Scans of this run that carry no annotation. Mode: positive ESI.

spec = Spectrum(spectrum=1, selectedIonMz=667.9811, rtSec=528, data=[
    (117.091,100),
    (175.133,84),
    (186.122,35),
    (233.173,53),
    (313.204,20),
    (331.213,24),
    (337.098,22),
    (389.257,32),
    (545.363,18),
    (563.380,22),
    (665.426,29)
])

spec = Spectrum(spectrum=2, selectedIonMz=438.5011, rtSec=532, data=[
    (438.504,100)
])

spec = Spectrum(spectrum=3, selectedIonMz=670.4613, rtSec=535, data=[
    (117.093,4),
    (337.102,6),
    (670.458,100)
])

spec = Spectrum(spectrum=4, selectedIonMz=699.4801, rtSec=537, data=[
    (117.091,6),
    (157.128,2),
    (175.133,4),
    (184.073,8),
    (233.176,5),
    (279.273,2),
    (337.107,2),
    (337.273,2),
    (339.283,3),
    (364.263,2),
    (429.280,2),
    (699.482,100)
])

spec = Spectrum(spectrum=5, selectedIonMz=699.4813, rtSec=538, data=[
    (95.086,1),
    (99.082,1),
    (117.092,6),
    (118.094,1),
    (157.105,1),
    (175.135,3),
    (184.073,4),
    (186.123,2),
    (233.174,2),
    (244.162,1),
    (291.212,1),
    (313.202,1),
    (337.105,2),
    (339.288,1),
    (355.065,1),
    (389.251,1),
    (429.277,1),
    (545.363,1),
    (679.468,1),
    (699.480,100)
])

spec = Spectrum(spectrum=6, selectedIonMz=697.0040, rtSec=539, data=[
    (117.091,100),
    (175.134,68),
    (186.121,25),
    (233.176,38),
    (255.157,21),
    (311.290,12),
    (337.105,14),
    (380.249,11),
    (429.277,13),
    (447.301,11),
    (505.336,12),
    (621.417,14)
])

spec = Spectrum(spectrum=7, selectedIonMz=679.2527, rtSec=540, data=[
    (337.105,48),
    (338.110,12),
    (365.137,100),
    (366.139,23)
])

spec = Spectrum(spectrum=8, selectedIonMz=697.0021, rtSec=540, data=[
    (99.083,17),
    (117.092,67),
    (157.106,14),
    (175.132,100),
    (176.133,14),
    (186.123,41),
    (233.176,55),
    (255.159,27),
    (273.180,13),
    (291.218,19),
    (313.200,17),
    (337.107,25),
    (371.240,14),
    (389.253,14),
    (429.277,16),
    (467.322,12)
])

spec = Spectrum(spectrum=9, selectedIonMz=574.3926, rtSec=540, data=[
    (215.167,3),
    (337.105,11),
    (365.136,4),
    (571.420,3),
    (572.038,3),
    (574.389,100)
])

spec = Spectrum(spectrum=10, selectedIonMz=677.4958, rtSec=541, data=[
    (117.091,11),
    (175.133,6),
    (337.105,47),
    (338.109,7),
    (365.136,100),
    (366.140,15)
])

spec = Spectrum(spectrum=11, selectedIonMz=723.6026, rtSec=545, data=[
    (99.080,1),
    (117.092,2),
    (157.103,1),
    (157.122,1),
    (175.135,2),
    (186.123,1),
    (215.144,1),
    (233.174,1),
    (337.101,1),
    (351.221,1),
    (371.244,1),
    (380.246,2),
    (389.257,1),
    (409.268,2),
    (409.772,1),
    (438.289,1),
    (447.295,2),
    (467.314,2),
    (467.811,1),
    (496.335,1),
    (496.830,1),
    (505.336,1),
    (525.353,2),
    (554.377,1),
    (554.876,1),
    (621.422,2),
    (679.464,2),
    (723.602,100)
])

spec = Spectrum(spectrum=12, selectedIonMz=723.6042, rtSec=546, data=[
    (115.075,3),
    (117.092,3),
    (175.133,4),
    (331.220,3),
    (365.148,2),
    (389.250,3),
    (409.266,5),
    (409.772,2),
    (438.288,6),
    (438.787,3),
    (447.294,3),
    (448.298,2),
    (467.305,3),
    (467.820,3),
    (496.339,2),
    (496.831,3),
    (505.341,5),
    (525.357,2),
    (554.371,3),
    (563.378,3),
    (564.376,3),
    (579.517,2),
    (603.405,3),
    (621.422,4),
    (622.430,2),
    (679.459,4),
    (680.466,4),
    (723.603,100)
])

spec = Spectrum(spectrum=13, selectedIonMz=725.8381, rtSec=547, data=[
    (99.082,5),
    (117.092,8),
    (157.106,5),
    (175.133,9),
    (186.122,4),
    (337.107,4),
    (380.246,8),
    (389.248,4),
    (409.268,7),
    (409.766,5),
    (438.289,6),
    (438.792,5),
    (447.290,7),
    (467.312,8),
    (496.333,5),
    (505.335,6),
    (525.352,7),
    (554.374,5),
    (563.378,4),
    (621.415,5),
    (679.469,7),
    (723.603,100),
    (725.835,87)
])

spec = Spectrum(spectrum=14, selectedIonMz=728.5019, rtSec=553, data=[
    (117.091,4),
    (175.135,3),
    (184.074,2),
    (725.500,30),
    (725.832,35),
    (726.170,29),
    (726.503,15),
    (726.838,5),
    (728.502,100)
])

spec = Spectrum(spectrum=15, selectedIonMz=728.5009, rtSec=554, data=[
    (117.092,4),
    (175.133,4),
    (184.073,5),
    (337.105,3),
    (725.502,44),
    (725.835,49),
    (726.168,39),
    (726.505,19),
    (726.836,7),
    (728.501,100)
])

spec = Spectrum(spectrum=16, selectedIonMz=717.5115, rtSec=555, data=[
    (99.081,21),
    (115.076,18),
    (117.091,100),
    (157.121,31),
    (175.134,50),
    (184.074,42),
    (186.125,19),
    (233.175,48),
    (255.157,17),
    (313.199,20),
    (351.227,18),
    (371.244,18),
    (380.249,25),
    (389.253,50),
    (409.268,27),
    (409.767,15),
    (438.287,36),
    (447.292,53),
    (467.306,25),
    (496.332,36),
    (505.337,31),
    (525.352,18),
    (554.377,21),
    (563.379,28),
    (577.522,29),
    (578.525,16),
    (621.421,34),
    (679.462,33)
])

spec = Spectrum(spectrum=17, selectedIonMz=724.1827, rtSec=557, data=[
    (117.091,66),
    (157.122,23),
    (175.134,33),
    (233.175,17),
    (313.202,23),
    (337.103,100),
    (338.107,22),
    (351.224,21),
    (371.241,18),
    (380.247,38),
    (389.251,26),
    (409.262,29),
    (409.768,31),
    (438.289,48),
    (438.795,20),
    (447.289,41),
    (448.294,17),
    (467.311,28),
    (467.809,22),
    (496.330,33),
    (496.829,21),
    (505.335,44),
    (525.353,29),
    (525.852,19),
    (563.378,31),
    (583.396,27),
    (621.417,43),
    (679.464,47)
])

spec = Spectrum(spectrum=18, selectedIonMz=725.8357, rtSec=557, data=[
    (99.081,3),
    (117.091,10),
    (157.105,4),
    (175.132,4),
    (186.124,5),
    (215.147,3),
    (233.174,4),
    (244.169,3),
    (337.106,22),
    (338.106,5),
    (351.224,4),
    (380.247,4),
    (389.252,8),
    (409.268,7),
    (438.290,11),
    (438.791,3),
    (447.293,12),
    (467.310,10),
    (496.331,6),
    (505.332,7),
    (525.355,6),
    (525.851,5),
    (554.377,5),
    (563.379,7),
    (564.380,4),
    (621.420,7),
    (679.458,6),
    (725.836,100)
])

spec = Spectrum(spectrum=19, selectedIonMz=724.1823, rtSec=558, data=[
    (115.075,29),
    (117.092,75),
    (157.103,37),
    (175.133,56),
    (186.124,45),
    (233.174,32),
    (244.167,27),
    (313.199,32),
    (337.105,100),
    (342.219,28),
    (351.226,26),
    (371.240,27),
    (380.249,53),
    (389.249,49),
    (409.267,75),
    (409.771,32),
    (438.289,87),
    (447.291,96),
    (467.308,70),
    (467.812,51),
    (496.332,74),
    (505.336,55),
    (525.354,43),
    (554.377,27),
    (563.373,56),
    (583.389,47),
    (621.423,62),
    (679.460,55)
])

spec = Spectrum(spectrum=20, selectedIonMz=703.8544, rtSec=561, data=[
    (87.045,11),
    (99.081,5),
    (108.086,7),
    (115.076,13),
    (117.091,35),
    (137.108,5),
    (157.123,11),
    (175.133,21),
    (184.072,9),
    (223.063,6),
    (233.176,7),
    (266.287,5),
    (279.265,5),
    (299.061,7),
    (337.105,6),
    (339.291,45),
    (340.294,11),
    (355.075,8),
    (356.071,6),
    (364.261,9),
    (365.072,5),
    (365.136,100),
    (366.142,15),
    (561.516,6),
    (563.539,7),
    (700.976,4)
])

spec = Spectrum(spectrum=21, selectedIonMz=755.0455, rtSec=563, data=[
    (117.091,32),
    (175.133,23),
    (184.073,100),
    (186.125,11),
    (233.174,15),
    (244.170,4),
    (291.216,4),
    (337.104,5),
    (361.276,11),
    (362.280,6),
    (389.251,6),
    (429.281,7),
    (447.298,4)
])

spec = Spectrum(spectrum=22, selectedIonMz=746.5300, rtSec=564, data=[
    (117.091,27),
    (157.103,4),
    (175.132,16),
    (184.073,100),
    (185.077,6),
    (233.173,12),
    (313.197,6),
    (603.534,26),
    (604.536,11),
    (605.553,6),
    (744.849,5)
])

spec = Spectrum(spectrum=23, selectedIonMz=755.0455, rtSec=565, data=[
    (81.032,4),
    (117.092,28),
    (175.133,18),
    (184.073,100),
    (186.125,10),
    (215.148,7),
    (233.175,16),
    (291.212,5),
    (313.192,4),
    (361.277,20),
    (389.253,5),
    (447.299,4),
    (545.368,6)
])

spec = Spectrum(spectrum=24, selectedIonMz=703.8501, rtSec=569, data=[
    (87.045,11),
    (99.082,5),
    (108.086,10),
    (115.075,6),
    (117.092,22),
    (175.133,15),
    (184.071,10),
    (223.062,5),
    (233.174,5),
    (265.254,6),
    (266.283,4),
    (299.063,6),
    (337.106,4),
    (339.290,64),
    (340.293,16),
    (355.069,9),
    (364.259,7),
    (365.136,100),
    (366.139,21),
    (371.096,4),
    (561.523,6)
])

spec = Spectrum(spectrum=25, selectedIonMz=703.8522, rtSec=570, data=[
    (87.044,8),
    (108.087,10),
    (115.073,8),
    (117.092,26),
    (118.095,4),
    (121.103,4),
    (155.010,5),
    (157.122,10),
    (175.132,21),
    (176.137,5),
    (184.075,7),
    (233.175,8),
    (247.243,4),
    (279.268,11),
    (299.060,9),
    (337.105,7),
    (339.289,93),
    (340.292,23),
    (355.070,13),
    (359.028,6),
    (364.263,17),
    (365.135,100),
    (366.138,14),
    (561.524,8)
])

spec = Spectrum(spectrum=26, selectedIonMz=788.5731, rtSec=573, data=[
    (108.086,6),
    (117.091,8),
    (157.124,4),
    (175.133,6),
    (184.073,100),
    (185.078,7),
    (233.175,5),
    (786.543,79),
    (787.044,72)
])

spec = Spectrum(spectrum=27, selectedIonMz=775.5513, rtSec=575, data=[
    (81.034,10),
    (115.074,8),
    (117.091,51),
    (175.134,43),
    (176.134,6),
    (184.073,100),
    (186.124,12),
    (233.174,23),
    (291.216,10),
    (299.066,6),
    (337.106,8),
    (355.069,12),
    (359.027,5),
    (389.255,9),
    (447.292,6),
    (487.321,9),
    (603.409,5),
    (679.460,7),
    (725.495,9),
    (725.836,6)
])

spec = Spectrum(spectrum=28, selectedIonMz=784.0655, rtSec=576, data=[
    (99.081,6),
    (108.085,5),
    (115.074,8),
    (117.091,20),
    (157.106,4),
    (175.132,22),
    (184.073,100),
    (185.076,5),
    (186.123,7),
    (215.146,4),
    (233.175,13),
    (313.197,4)
])

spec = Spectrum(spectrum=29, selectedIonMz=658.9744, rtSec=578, data=[
    (157.123,100),
    (337.101,66),
    (487.320,49),
    (638.605,52),
    (639.609,48)
])

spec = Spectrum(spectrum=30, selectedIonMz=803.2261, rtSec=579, data=[
    (117.092,9),
    (157.120,5),
    (175.132,8),
    (186.123,5),
    (313.199,4),
    (380.244,8),
    (409.266,10),
    (437.277,4),
    (438.287,11),
    (438.790,5),
    (447.292,6),
    (467.309,11),
    (496.328,14),
    (496.832,6),
    (497.331,5),
    (505.334,7),
    (525.353,12),
    (525.850,5),
    (554.376,10),
    (583.392,9),
    (583.890,6),
    (612.426,5),
    (621.421,5),
    (679.460,5),
    (737.497,5),
    (795.554,11),
    (796.560,5),
    (803.222,100)
])

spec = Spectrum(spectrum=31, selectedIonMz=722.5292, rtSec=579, data=[
    (99.080,36),
    (117.092,65),
    (157.104,45),
    (157.120,35),
    (175.133,49),
    (186.123,52),
    (233.174,44),
    (351.228,57),
    (380.246,88),
    (380.749,39),
    (389.254,65),
    (409.269,89),
    (409.769,58),
    (438.291,100),
    (447.293,88),
    (467.309,94),
    (467.813,47),
    (496.333,89),
    (496.834,67),
    (505.337,52),
    (525.351,41),
    (525.854,48),
    (554.371,76),
    (554.875,35),
    (563.381,63),
    (583.394,42),
    (621.418,65),
    (679.458,70)
])

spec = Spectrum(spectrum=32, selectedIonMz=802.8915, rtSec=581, data=[
    (117.091,12),
    (184.073,6),
    (186.127,9),
    (380.244,10),
    (380.745,6),
    (389.253,10),
    (409.267,7),
    (438.289,13),
    (438.788,6),
    (447.294,11),
    (467.311,13),
    (467.810,7),
    (496.331,16),
    (496.832,8),
    (505.332,9),
    (525.350,11),
    (525.860,9),
    (554.373,9),
    (563.378,6),
    (583.386,6),
    (583.900,11),
    (621.411,11),
    (641.433,7),
    (679.465,5),
    (737.500,10),
    (738.516,7),
    (795.542,12),
    (802.890,100)
])

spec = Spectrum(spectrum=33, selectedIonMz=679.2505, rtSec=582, data=[
    (337.105,46),
    (338.109,12),
    (365.136,100),
    (366.138,24)
])

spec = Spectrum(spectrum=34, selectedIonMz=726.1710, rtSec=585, data=[
    (99.082,4),
    (117.091,14),
    (157.106,6),
    (175.133,10),
    (186.123,6),
    (331.212,4),
    (339.290,6),
    (351.224,4),
    (371.240,4),
    (380.248,8),
    (389.251,6),
    (409.266,8),
    (409.769,4),
    (438.289,11),
    (447.290,9),
    (467.305,6),
    (467.812,7),
    (496.336,7),
    (496.833,4),
    (505.339,6),
    (525.350,7),
    (554.368,4),
    (563.385,4),
    (621.418,6),
    (679.460,6),
    (680.470,4),
    (724.518,4),
    (726.168,100)
])

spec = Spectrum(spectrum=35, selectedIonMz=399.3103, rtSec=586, data=[
    (115.965,13),
    (116.970,5),
    (117.961,7),
    (133.974,7),
    (399.308,100)
])

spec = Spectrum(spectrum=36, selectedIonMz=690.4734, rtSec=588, data=[
    (157.121,4),
    (337.103,4),
    (690.474,100)
])

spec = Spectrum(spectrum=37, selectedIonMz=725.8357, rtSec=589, data=[
    (99.083,6),
    (108.087,6),
    (115.074,3),
    (117.093,7),
    (157.119,4),
    (175.131,11),
    (233.174,3),
    (313.204,3),
    (339.290,6),
    (351.228,3),
    (371.241,3),
    (380.245,8),
    (389.246,5),
    (409.274,9),
    (438.285,8),
    (447.293,8),
    (467.315,9),
    (467.812,4),
    (496.334,4),
    (505.339,6),
    (525.353,3),
    (554.368,4),
    (563.372,4),
    (621.418,5),
    (679.455,5),
    (680.456,3),
    (681.484,3),
    (725.834,100)
])

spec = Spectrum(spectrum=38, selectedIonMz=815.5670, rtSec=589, data=[
    (117.091,6),
    (157.104,2),
    (175.132,8),
    (184.073,3),
    (186.126,3),
    (215.140,2),
    (233.174,5),
    (234.182,1),
    (291.210,1),
    (313.198,2),
    (337.106,9),
    (338.111,2),
    (365.134,1),
    (371.238,1),
    (447.294,2),
    (563.385,1),
    (679.458,1),
    (777.523,1),
    (813.094,1),
    (815.563,100)
])

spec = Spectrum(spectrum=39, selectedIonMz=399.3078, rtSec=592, data=[
    (115.965,16),
    (116.970,8),
    (117.955,6),
    (133.974,9),
    (163.078,5),
    (247.935,6),
    (380.320,6),
    (397.287,7),
    (399.308,100)
])

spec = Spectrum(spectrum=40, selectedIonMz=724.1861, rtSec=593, data=[
    (87.047,39),
    (99.080,39),
    (108.087,39),
    (115.077,32),
    (117.091,100),
    (120.968,28),
    (157.121,50),
    (166.126,37),
    (175.133,73),
    (186.123,33),
    (233.176,37),
    (322.198,31),
    (339.288,44),
    (380.251,30),
    (409.269,28),
    (438.287,32),
    (438.793,37),
    (447.293,34),
    (467.310,47),
    (496.327,77),
    (525.348,28),
    (525.862,28),
    (554.376,40),
    (563.378,32),
    (583.392,35),
    (621.409,41),
    (679.464,60),
    (681.484,29)
])

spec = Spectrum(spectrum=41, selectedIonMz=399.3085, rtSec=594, data=[
    (115.964,11),
    (116.974,7),
    (117.960,5),
    (396.453,5),
    (397.297,5),
    (399.308,100)
])

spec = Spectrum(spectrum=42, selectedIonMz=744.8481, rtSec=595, data=[
    (117.092,8),
    (157.103,4),
    (157.121,4),
    (175.133,4),
    (184.073,17),
    (186.130,4),
    (233.173,4),
    (351.226,4),
    (389.253,7),
    (409.267,9),
    (438.289,10),
    (438.787,4),
    (447.292,7),
    (467.312,10),
    (496.330,6),
    (496.834,6),
    (505.333,4),
    (525.354,11),
    (554.376,7),
    (554.874,6),
    (563.372,4),
    (583.393,4),
    (621.422,6),
    (679.456,6),
    (680.469,4),
    (737.506,9),
    (738.516,4),
    (744.847,100)
])

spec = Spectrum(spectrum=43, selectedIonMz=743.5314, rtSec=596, data=[
    (157.103,49),
    (157.123,39),
    (175.132,60),
    (184.072,100),
    (186.126,33),
    (233.174,33),
    (313.197,64),
    (351.230,50),
    (380.248,59),
    (389.250,44),
    (409.268,55),
    (438.288,86),
    (438.788,37),
    (447.290,70),
    (467.312,53),
    (467.810,40),
    (496.323,46),
    (505.341,42),
    (525.354,49),
    (525.858,39),
    (554.372,46),
    (563.377,61),
    (583.397,34),
    (603.542,33),
    (621.416,53),
    (679.463,54),
    (737.497,65),
    (738.507,44)
])

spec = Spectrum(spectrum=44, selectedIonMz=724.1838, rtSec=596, data=[
    (87.044,47),
    (99.080,24),
    (108.086,15),
    (115.076,21),
    (117.092,100),
    (175.133,86),
    (233.173,30),
    (337.103,15),
    (351.222,17),
    (365.135,20),
    (371.245,17),
    (389.252,22),
    (409.270,27),
    (409.768,27),
    (438.296,43),
    (439.286,19),
    (447.296,22),
    (467.822,20),
    (496.332,31),
    (505.342,24),
    (621.427,32),
    (720.500,26),
    (720.999,17),
    (721.508,19)
])

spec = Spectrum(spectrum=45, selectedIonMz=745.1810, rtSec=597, data=[
    (99.082,5),
    (115.075,3),
    (117.091,6),
    (175.134,4),
    (184.074,9),
    (233.174,4),
    (331.213,3),
    (380.246,5),
    (389.253,6),
    (409.265,9),
    (438.289,7),
    (438.798,5),
    (447.293,4),
    (467.314,5),
    (467.812,4),
    (496.329,7),
    (505.336,8),
    (506.337,3),
    (525.350,6),
    (554.370,6),
    (554.875,4),
    (563.380,5),
    (621.423,7),
    (622.415,3),
    (679.457,5),
    (737.501,4),
    (738.506,3),
    (745.183,100)
])

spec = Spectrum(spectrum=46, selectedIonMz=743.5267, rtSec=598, data=[
    (117.092,65),
    (157.105,32),
    (157.121,43),
    (175.134,67),
    (184.071,95),
    (186.123,57),
    (215.147,39),
    (244.163,30),
    (342.220,39),
    (351.225,44),
    (371.241,39),
    (380.248,61),
    (380.747,31),
    (389.252,52),
    (409.272,78),
    (409.767,31),
    (438.289,100),
    (447.295,72),
    (467.315,68),
    (496.331,49),
    (505.336,58),
    (525.350,57),
    (554.371,40),
    (554.872,34),
    (563.377,58),
    (621.420,53),
    (679.463,50),
    (737.501,46)
])

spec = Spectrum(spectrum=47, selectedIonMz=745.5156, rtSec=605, data=[
    (87.047,5),
    (117.092,9),
    (175.133,8),
    (351.223,5),
    (371.240,5),
    (380.245,8),
    (389.251,7),
    (409.270,13),
    (409.767,5),
    (438.290,15),
    (438.790,8),
    (447.294,9),
    (467.310,11),
    (467.811,8),
    (496.332,11),
    (496.834,8),
    (505.338,8),
    (525.350,11),
    (525.857,6),
    (554.370,7),
    (554.876,6),
    (563.376,9),
    (583.395,7),
    (612.416,5),
    (621.419,9),
    (679.461,10),
    (737.508,9),
    (745.518,100)
])

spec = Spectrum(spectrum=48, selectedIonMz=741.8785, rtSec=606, data=[
    (117.092,66),
    (175.132,52),
    (186.124,42),
    (233.173,37),
    (380.246,77),
    (380.749,32),
    (389.251,62),
    (409.269,90),
    (409.770,36),
    (429.281,29),
    (438.288,100),
    (438.794,39),
    (447.291,52),
    (467.312,100),
    (467.814,31),
    (468.311,35),
    (496.331,68),
    (496.832,54),
    (505.332,50),
    (525.355,44),
    (525.857,35),
    (554.375,48),
    (554.880,39),
    (563.379,45),
    (621.421,61),
    (679.467,58),
    (737.502,50),
    (738.511,37)
])

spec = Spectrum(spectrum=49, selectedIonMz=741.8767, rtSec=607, data=[
    (117.091,73),
    (157.103,35),
    (175.133,51),
    (186.125,75),
    (233.177,33),
    (313.199,32),
    (380.244,54),
    (380.752,32),
    (389.252,45),
    (409.267,100),
    (409.768,40),
    (438.290,98),
    (438.790,45),
    (447.291,83),
    (467.308,74),
    (467.811,53),
    (496.332,77),
    (496.832,57),
    (505.334,58),
    (525.351,77),
    (525.852,34),
    (554.373,51),
    (554.880,30),
    (583.394,30),
    (612.415,30),
    (621.424,41),
    (679.464,50),
    (737.502,72)
])

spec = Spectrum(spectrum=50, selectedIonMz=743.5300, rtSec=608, data=[
    (117.091,72),
    (175.134,53),
    (186.124,49),
    (215.144,25),
    (233.174,31),
    (313.199,27),
    (380.245,58),
    (389.251,51),
    (409.267,53),
    (409.769,29),
    (438.290,86),
    (438.791,33),
    (447.292,75),
    (467.311,100),
    (467.812,56),
    (496.336,57),
    (496.831,30),
    (505.331,47),
    (525.354,58),
    (525.855,27),
    (554.874,27),
    (563.380,64),
    (612.411,25),
    (621.419,51),
    (622.419,25),
    (679.460,67),
    (737.505,51),
    (738.507,31)
])

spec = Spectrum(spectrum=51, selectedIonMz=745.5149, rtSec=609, data=[
    (117.091,12),
    (157.122,5),
    (175.134,7),
    (186.125,7),
    (233.176,5),
    (313.199,5),
    (371.244,5),
    (380.248,10),
    (389.251,10),
    (409.266,10),
    (409.770,5),
    (438.289,14),
    (438.791,6),
    (447.295,8),
    (467.310,13),
    (467.812,8),
    (496.329,11),
    (496.833,7),
    (505.334,11),
    (525.354,11),
    (525.855,5),
    (554.374,7),
    (563.376,7),
    (583.395,5),
    (621.415,7),
    (679.462,8),
    (737.503,11),
    (745.516,100)
])

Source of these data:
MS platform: maXis
Run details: method: C18 RP-UPLC maXis Impact positive mode; run type: blank
